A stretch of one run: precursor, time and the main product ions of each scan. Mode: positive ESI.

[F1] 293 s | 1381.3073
strong (above 15% of base peak): 196.9795 294.9651 392.9501 414.9243 490.9338. weak (below 15%): 409.9766 588.9146 784.8943 801.9188 882.8845.

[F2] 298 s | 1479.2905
strong (above 15% of base peak): 98.9925 196.9793 294.9631 392.9461 414.9412 490.9473 588.9215 801.9147 1002.8675. weak (below 15%): 409.9699.

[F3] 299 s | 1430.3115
strong (above 15% of base peak): 196.9794 294.9654 392.9514 490.9246. weak (below 15%): 198.9775 507.9522 512.9053 588.9125 626.8918 784.9008.

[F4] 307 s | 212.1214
strong (above 15% of base peak): 125.0809 126.0843 195.0968. weak (below 15%): 98.0681 98.9908 127.0901 153.0793 165.9150 166.1130 185.1211.

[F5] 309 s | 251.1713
strong (above 15% of base peak): 110.0808 178.1483 179.1527 223.1717 251.1730. weak (below 15%): 109.0896 154.1026 190.1446 190.9881 206.1534.

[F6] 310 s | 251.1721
strong (above 15% of base peak): 110.0807 111.0834 178.1503 223.1727 251.1713. weak (below 15%): 178.1225 179.1520 206.1460 233.1611 235.1470.

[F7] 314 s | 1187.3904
strong (above 15% of base peak): 325.1419 487.2097. weak (below 15%): 145.0620 163.0756 196.9788 294.9583 326.1451 327.1324 489.2075 501.0462.

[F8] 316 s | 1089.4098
strong (above 15% of base peak): 145.0596 163.0769 185.1183 325.1420 487.2115. weak (below 15%): 326.1424 408.7280 488.2087 517.7849 649.2817.

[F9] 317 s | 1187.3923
strong (above 15% of base peak): 325.1403. weak (below 15%): 145.0623 163.0718 243.1148 326.1436 327.1400 403.0041 487.2032 488.2078 649.2907.

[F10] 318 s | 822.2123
strong (above 15% of base peak): 325.1390 350.9294 430.8977. weak (below 15%): 98.9942 196.9754 445.8588 487.1997 488.2237 507.9423 528.8741.

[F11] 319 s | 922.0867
strong (above 15% of base peak): 922.0811. weak (below 15%): 196.9753 283.8014 325.1373 350.9274 376.1860 430.8919 445.8606 528.8899 790.0571.

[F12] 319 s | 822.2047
strong (above 15% of base peak): 196.9778 325.1450 350.9260 430.8977 528.8948. weak (below 15%): 332.9210 427.0070 448.9044 487.2187 526.0686.

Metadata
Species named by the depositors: Colostethus panamansis
Mass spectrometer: maXis
Run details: medium: R2A broth; extract: ethyl acetate; setting: ventral skin
Project: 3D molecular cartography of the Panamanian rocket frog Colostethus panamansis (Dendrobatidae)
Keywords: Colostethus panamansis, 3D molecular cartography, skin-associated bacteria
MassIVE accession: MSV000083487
